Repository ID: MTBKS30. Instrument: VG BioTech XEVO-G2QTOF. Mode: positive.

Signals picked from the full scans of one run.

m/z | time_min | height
201.950 | 1.39 | 7.9e1
393.978 | 1.42 | 1.3e2
201.961 | 1.47 | 1.8e2
232.099 | 1.82 | 2.8e2
249.124 | 1.83 | 5.1e2
178.048 | 1.83 | 4.4e2
135.043 | 2.03 | 8.9e1
163.040 | 2.17 | 1.6e2
163.038 | 2.40 | 6.0e3
251.138 | 2.40 | 3.7e3
252.141 | 2.40 | 3.3e3
145.028 | 2.40 | 1.4e3
234.113 | 2.40 | 1.3e3
135.044 | 2.40 | 9.7e2
117.033 | 2.40 | 9.0e2
72.080 | 2.40 | 5.0e2
136.046 | 2.40 | 5.0e2
89.106 | 2.65 | 1.5e2
147.043 | 2.70 | 1.1e3
119.049 | 2.70 | 2.0e2
72.081 | 2.70 | 6.1e1
118.067 | 2.81 | 1.7e2
145.025 | 2.99 | 8.0e1
163.038 | 3.09 | 8.5e2
648.215 | 4.66 | 2.1e3
509.180 | 4.66 | 1.6e3
630.203 | 4.66 | 1.6e3
650.228 | 4.66 | 7.3e2
492.175 | 4.67 | 1.1e2
122.028 | 4.69 | 1.2e2
509.162 | 4.77 | 1.6e2
509.185 | 4.82 | 6.0e2
510.186 | 4.82 | 3.8e2
491.162 | 4.87 | 1.5e2
648.214 | 4.88 | 1.8e3
122.027 | 4.88 | 5.8e2
492.170 | 4.88 | 1.2e2
491.172 | 4.88 | 9.9e1
527.187 | 4.89 | 3.7e2
147.082 | 4.89 | 2.1e1
649.218 | 4.90 | 2.3e3
464.173 | 4.90 | 1.1e2
607.145 | 5.02 | 7.4e2
491.163 | 5.02 | 1.8e2
463.180 | 5.02 | 1.0e2
510.185 | 5.07 | 1.7e2
481.189 | 5.07 | 7.6e1
589.140 | 5.10 | 4.1e2
509.182 | 5.17 | 1.3e3
510.198 | 5.18 | 2.0e2
609.174 | 5.25 | 1.5e2
476.172 | 5.29 | 7.7e1
510.187 | 5.40 | 1.5e2
510.169 | 5.42 | 9.6e1
546.202 | 5.48 | 8.2e1
527.191 | 5.51 | 2.7e2
481.181 | 5.52 | 8.5e1
499.192 | 5.57 | 5.1e1
636.317 | 5.70 | 4.8e2
493.194 | 5.82 | 9.9e1
483.203 | 5.83 | 1.6e3
1137.367 | 5.83 | 1.4e3
1023.386 | 5.87 | 5.5e1
465.184 | 5.87 | 4.2e1
1040.388 | 5.90 | 1.2e2
509.178 | 6.01 | 1.8e2
492.168 | 6.01 | 1.2e2
544.219 | 6.01 | 3.6e2
491.172 | 6.02 | 3.9e2
509.181 | 6.35 | 2.4e2
475.170 | 6.59 | 7.0e1
431.178 | 6.59 | 2.7e1
493.185 | 6.60 | 8.3e2
494.198 | 6.61 | 3.5e2
509.185 | 6.61 | 1.4e2
509.172 | 6.64 | 9.2e1
149.024 | 7.44 | 3.0e2
124.110 | 10.95 | 9.9e1
224.165 | 10.96 | 2.0e2
108.906 | 11.24 | 5.0e1
149.933 | 11.86 | 2.1e2
147.933 | 11.90 | 1.5e2
113.958 | 13.57 | 5.0e1
